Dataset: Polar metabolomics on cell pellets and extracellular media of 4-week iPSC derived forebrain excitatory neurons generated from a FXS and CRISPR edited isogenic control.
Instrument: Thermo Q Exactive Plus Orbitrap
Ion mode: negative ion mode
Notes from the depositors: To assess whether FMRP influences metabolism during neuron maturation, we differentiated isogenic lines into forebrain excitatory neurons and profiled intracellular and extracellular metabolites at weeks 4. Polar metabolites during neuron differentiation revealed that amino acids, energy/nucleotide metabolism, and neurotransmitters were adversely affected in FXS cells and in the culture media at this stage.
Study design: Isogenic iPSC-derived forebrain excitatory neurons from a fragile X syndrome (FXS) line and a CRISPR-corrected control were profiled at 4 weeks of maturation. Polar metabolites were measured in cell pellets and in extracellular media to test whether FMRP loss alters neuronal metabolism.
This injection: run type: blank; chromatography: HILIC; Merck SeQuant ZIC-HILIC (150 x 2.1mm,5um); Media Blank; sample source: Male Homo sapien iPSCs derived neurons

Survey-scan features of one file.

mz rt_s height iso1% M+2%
317.112 398 1.4e5 - -
237.124 399 8.1e5 - -
202.048 399 7.0e5 - -
115.052 399 7.0e5 - -
186.086 399 3.7e5 - -
354.032 399 3.5e5 16 -
265.148 399 2.3e5 - -
405.105 399 2.2e5 13 -
140.985 399 1.8e5 - -
205.092 399 1.5e5 - -
399.097 399 1.5e5 14 -
182.056 399 1.5e5 - -
383.123 399 9.9e5 18 2
93.033 401 5.6e5 - -
150.055 401 2.7e5 - -
391.155 401 2.2e5 13 -
119.072 401 2.1e5 - -
236.105 401 1.3e5 - -
419.155 401 1.0e6 25 3
390.065 402 2.6e5 9 -
163.039 402 2.4e5 - -
454.198 402 2.0e5 - -
622.212 402 1.6e5 29 -
239.140 402 1.5e5 - -
437.208 402 1.3e5 13 -
112.039 403 9.1e5 - -
114.059 403 8.1e5 - -
121.028 403 5.9e5 - -
117.019 405 6.1e5 - -
180.077 405 3.4e5 - -
84.027 405 2.6e5 - -
119.035 405 2.3e5 - -
126.018 405 2.1e5 - -
187.073 405 1.9e5 - -
658.244 405 1.9e5 29 -
216.064 405 1.8e5 - -
176.065 405 1.6e5 - -
215.997 406 2.2e5 - -
133.065 406 2.0e5 - -
216.081 406 1.7e5 - -
279.095 406 1.5e5 - -
87.054 408 1.4e5 - -
158.060 408 1.3e5 - -
173.112 408 1.3e5 - -
434.209 409 9.2e5 19 -
471.162 409 2.6e5 - -
145.061 409 2.0e5 - -
695.279 409 1.8e5 - -
121.028 411 6.5e5 - -
94.003 411 6.5e5 - -
76.003 411 5.7e5 - -
135.044 411 5.6e5 - -
115.014 411 3.7e5 - -
76.987 411 3.5e5 - -
104.024 411 2.8e5 - -
141.030 411 1.8e5 - -
694.277 412 6.6e5 - -
114.018 412 6.4e5 - -
117.020 412 5.3e5 - -
118.004 412 2.9e5 - -
170.046 412 2.3e5 - -
190.062 412 2.1e5 - -
94.040 412 2.1e5 - -
144.019 412 2.1e5 - -
170.072 412 1.9e5 - -
119.043 412 1.8e5 - -
146.046 412 1.7e5 - -
178.073 412 1.6e5 - -
163.070 412 1.5e5 - -
123.066 412 1.5e5 - -
108.032 412 1.4e5 - -
167.045 412 1.4e5 - -
139.014 412 1.4e5 - -
197.057 412 1.3e5 - -
134.046 413 4.7e5 - -
115.029 413 3.3e5 - -
244.084 413 2.8e5 - -
192.077 413 2.7e5 - -
253.085 413 2.3e5 - -
220.083 413 2.2e5 - -
180.041 413 2.1e5 - -
215.068 413 2.0e5 - -
155.045 413 2.0e5 - -
186.067 413 1.9e5 - -
182.056 413 1.8e5 - -
672.282 413 1.7e5 41 18
242.068 413 1.7e5 - -
149.082 413 1.7e5 - -
163.050 413 1.7e5 - -
186.041 413 1.6e5 - -
195.067 413 1.6e5 - -
168.077 413 1.4e5 - -
221.068 413 1.4e5 - -
121.003 413 1.3e5 - -
204.052 413 1.3e5 - -
215.057 413 1.3e5 - -
933.365 413 1.3e5 - -
110.071 413 1.3e5 - -
199.098 413 1.3e5 - -
216.123 415 3.4e5 - -
216.113 415 3.2e5 - -
216.078 415 3.1e5 - -
457.193 415 1.4e5 11 -
187.081 415 1.3e5 - -
117.020 416 3.7e5 - -
427.187 416 2.3e5 24 -
131.060 416 1.6e5 - -
203.082 418 3.9e5 - -
96.044 418 1.5e5 - -
238.081 420 1.2e6 7 -
477.170 420 1.6e5 15 -
120.065 422 2.7e5 - -
222.098 422 1.5e5 - -
260.063 423 2.1e5 4 -
76.969 425 8.6e5 - -
188.082 425 1.7e5 - -
197.057 425 1.4e5 - -
214.109 425 1.4e5 - -
160.070 425 1.3e5 - -
174.041 425 1.3e5 - -
172.957 426 1.1e6 - -
154.946 426 3.4e5 - -
100.984 426 1.4e5 - -
173.957 426 1.4e5 - -
162.959 428 1.8e5 - -
167.020 428 1.5e5 - -
164.038 429 1.8e5 - -
274.058 431 1.8e5 - -
80.915 433 1.1e6 - -
78.918 433 9.8e5 - -
254.882 433 3.3e5 - -
252.884 433 3.3e5 - -
164.835 433 1.6e5 - -
169.833 433 1.4e5 - -
136.876 435 2.9e5 - -
138.874 435 2.8e5 - -
329.153 435 1.9e5 - -
170.832 435 1.3e5 - -
328.169 435 3.2e5 16 30
191.056 436 9.9e5 - -
134.894 436 2.3e5 - -
155.910 436 1.7e5 - -
162.838 438 5.2e5 - -
253.086 438 3.8e5 - -
165.836 438 3.4e5 - -
163.839 438 3.0e5 - -
311.045 438 1.6e5 - -
157.907 438 1.4e5 - -
212.928 438 1.3e5 - -
209.934 439 4.4e5 - -
336.899 439 4.2e5 - -
211.931 439 2.0e5 - -
406.903 439 1.9e5 15 -
416.126 439 1.8e5 - -
314.086 439 1.5e5 - -
335.902 439 1.3e5 - -
312.909 439 1.2e6 25 -
414.129 439 4.0e5 - -
329.923 439 2.9e5 - -
330.919 441 1.1e6 28 44
288.909 441 6.6e5 - -
276.932 441 5.4e5 - -
287.912 441 2.9e5 - -
268.801 441 2.0e5 - -
175.024 441 1.9e5 - -
116.003 441 1.8e5 - -
328.081 441 1.4e5 - -
389.020 441 1.3e5 - -
396.078 441 2.0e5 10 -
259.921 441 1.4e5 - -
314.906 442 5.1e5 - -
230.104 442 4.4e5 6 -
311.912 442 3.1e5 - -
152.883 442 2.8e5 - -
150.886 442 2.1e5 - -
234.931 442 1.8e5 - -
270.798 442 1.7e5 - -
248.114 442 1.6e5 - -
258.110 442 1.4e5 - -
284.049 443 9.1e5 - -
207.068 443 8.5e5 - -
258.921 443 7.7e5 - -
252.942 443 3.5e5 - -
169.097 443 3.2e5 - -
197.957 443 3.1e5 - -
274.094 443 2.5e5 - -
286.048 443 1.9e5 - -
168.041 443 1.9e5 - -
78.958 443 1.7e5 - -
172.028 443 1.6e5 - -
362.027 443 1.5e5 - -
363.023 444 4.3e5 18 -
146.866 445 4.4e5 - -
310.902 445 3.1e5 24 7
364.889 445 2.9e5 21 51
292.892 445 2.4e5 - -
206.072 445 2.2e5 - -
254.939 445 1.7e5 - -
234.921 445 1.7e5 - -
275.936 445 1.7e5 - -
148.863 445 1.6e5 - -
76.003 445 1.6e5 - -
267.035 445 1.3e5 - -
248.054 445 1.6e5 - -
198.954 446 1.2e6 - -
220.101 446 9.5e5 - -
112.984 446 6.2e5 - -
158.081 446 5.8e5 - -
246.057 446 4.5e5 - -
144.869 446 4.4e5 - -
346.891 446 2.7e5 10 41
370.869 446 1.5e5 19 14
112.014 446 1.4e5 - -
144.066 448 3.0e5 - -
233.924 448 2.6e5 - -
257.925 448 2.2e5 - -
266.116 448 2.0e5 - -
219.052 448 1.8e5 - -
112.998 448 1.7e5 - -
379.136 448 1.7e5 12 -
227.069 448 1.6e5 - -
105.018 448 1.6e5 - -
163.039 448 1.5e5 - -
102.018 448 1.5e5 - -
266.804 448 1.5e5 - -
259.095 448 1.4e5 - -
199.953 448 1.3e5 - -
221.068 448 1.3e5 - -
93.008 449 1.1e6 - -
162.842 449 4.9e5 - -
147.030 449 4.4e5 - -
196.062 449 4.4e5 - -
160.062 449 4.4e5 - -
164.839 449 4.1e5 - -
377.086 449 3.8e5 21 33
169.051 449 3.7e5 - -
240.089 449 3.2e5 - -
242.105 449 3.2e5 - -
134.883 449 3.1e5 - -
213.078 449 3.0e5 - -
172.051 449 2.9e5 - -
192.066 449 2.9e5 - -
170.046 449 2.5e5 - -
218.068 449 2.5e5 - -
223.074 449 2.4e5 - -
107.037 449 2.3e5 - -
217.072 449 2.2e5 - -
190.062 449 2.2e5 - -
88.003 449 2.1e5 - -
197.083 449 2.0e5 - -
117.045 449 2.0e5 - -
258.100 449 1.8e5 - -
273.111 449 1.7e5 - -
266.081 449 1.6e5 - -
181.051 449 1.6e5 - -
155.910 449 1.6e5 - -
146.046 449 1.6e5 - -
174.041 449 1.5e5 - -
166.835 449 1.5e5 - -
189.041 449 1.5e5 - -
257.080 449 1.5e5 - -
254.105 449 1.5e5 - -
178.073 449 1.4e5 - -
222.078 449 1.4e5 - -
135.038 449 1.4e5 - -
134.054 449 1.3e5 - -
121.059 449 1.3e5 - -
164.065 449 1.3e5 - -
379.115 449 6.4e5 27 2
283.030 451 7.7e5 8 2
126.935 451 4.2e5 - -
117.018 451 3.3e5 - -
116.034 451 3.0e5 - -
128.932 451 2.5e5 - -
132.867 451 2.1e5 - -
319.007 451 6.2e5 14 35
361.008 451 3.8e5 - -
282.034 451 1.8e5 - -
318.011 451 1.5e5 - -
160.841 452 6.1e5 - -
169.833 452 1.7e5 - -
197.807 453 8.7e5 - -
195.810 453 6.4e5 - -
199.804 453 3.7e5 - -
369.121 453 2.2e5 9 -
164.835 453 1.6e5 - -
345.080 453 1.6e5 7 -
149.082 453 1.3e5 - -
123.067 453 1.3e5 - -
117.020 455 3.4e5 - -
76.003 455 3.2e5 - -
115.014 455 2.7e5 - -
79.029 455 1.7e5 - -
123.030 455 1.7e5 - -
109.003 455 1.6e5 - -
97.003 455 1.6e5 - -
192.077 455 1.6e5 - -
153.066 455 1.6e5 - -
84.019 455 1.5e5 - -
172.035 455 1.5e5 - -
76.987 455 1.5e5 - -
125.071 455 1.3e5 - -
167.057 455 1.3e5 - -
293.011 458 3.2e5 - -
176.009 459 8.4e5 - -
71.012 459 5.5e5 - -
200.053 459 4.9e5 - -
212.053 459 3.1e5 - -
178.006 459 3.0e5 - -
317.050 459 1.4e5 - -
125.023 459 1.4e5 - -
137.071 461 1.6e5 - -
118.054 462 6.0e5 - -
394.115 462 1.6e5 - -
129.018 462 1.5e5 - -
140.071 462 1.3e5 - -
400.131 463 5.5e5 13 -
378.137 463 3.7e5 27 16
281.073 463 2.8e5 - -
275.065 463 2.2e5 - -
158.043 463 1.8e5 - -
412.088 463 1.7e5 24 36
329.139 463 1.5e5 - -
519.178 463 1.4e5 40 15
422.114 463 1.4e5 12 -
339.200 463 1.3e5 - -
72.008 465 1.2e6 - -
305.104 465 6.4e5 - -
193.065 465 5.4e5 - -
119.047 465 4.3e5 - -
292.017 465 2.5e5 - -
300.130 465 1.8e5 - -
122.063 465 1.7e5 - -
75.027 465 1.5e5 - -
245.095 465 2.9e5 - -
225.089 466 5.5e5 - -
228.089 466 5.1e5 - -
243.100 466 3.6e5 - -
241.084 466 3.5e5 - -
239.105 466 3.5e5 - -
199.073 466 3.2e5 - -
224.094 466 2.8e5 - -
232.084 466 2.5e5 - -
257.116 466 2.4e5 - -
223.073 466 2.4e5 - -
240.089 466 2.2e5 4 -
217.073 466 2.2e5 - -
230.068 466 2.1e5 - -
246.099 466 2.1e5 - -
132.039 466 2.1e5 - -
115.029 466 2.0e5 - -
217.084 466 1.9e5 - -
271.091 466 1.8e5 - -
266.116 466 1.7e5 - -
265.148 466 1.6e5 - -
278.116 466 1.6e5 - -
123.066 466 1.4e5 - -
122.054 466 1.4e5 - -
285.111 466 1.3e5 - -
436.143 467 1.4e5 17 -
165.040 468 9.8e5 - -
170.046 468 2.0e5 - -
219.088 468 1.8e5 - -
329.040 469 2.6e5 - -
115.014 469 2.2e5 - -
286.105 469 2.2e5 - -
144.019 469 1.7e5 - -
317.084 469 1.6e5 - -
123.030 469 1.4e5 - -
137.035 471 1.2e6 - -
310.115 471 9.5e5 13 -
290.089 471 5.2e5 17 -
94.003 471 4.6e5 - -
332.118 471 4.1e5 17 -
117.020 471 3.8e5 - -
135.030 471 3.6e5 - -
199.062 471 3.4e5 - -
182.046 471 2.4e5 - -
104.024 471 2.4e5 - -
100.003 471 2.2e5 - -
97.003 471 2.1e5 - -
126.030 471 1.9e5 - -
94.040 471 1.7e5 - -
84.019 471 1.7e5 - -
189.041 471 1.7e5 - -
215.093 471 1.7e5 - -
106.048 471 1.6e5 - -
160.070 471 1.6e5 - -
73.016 471 1.6e5 - -
220.084 471 1.5e5 - -
155.045 471 1.5e5 - -
508.166 471 1.4e5 - -
164.057 471 1.4e5 - -
146.024 471 1.3e5 - -
309.132 472 3.2e5 - -
229.084 472 2.9e5 - -
226.073 472 2.3e5 - -
133.065 472 1.8e5 - -
182.056 472 1.7e5 - -
231.100 472 1.3e5 - -
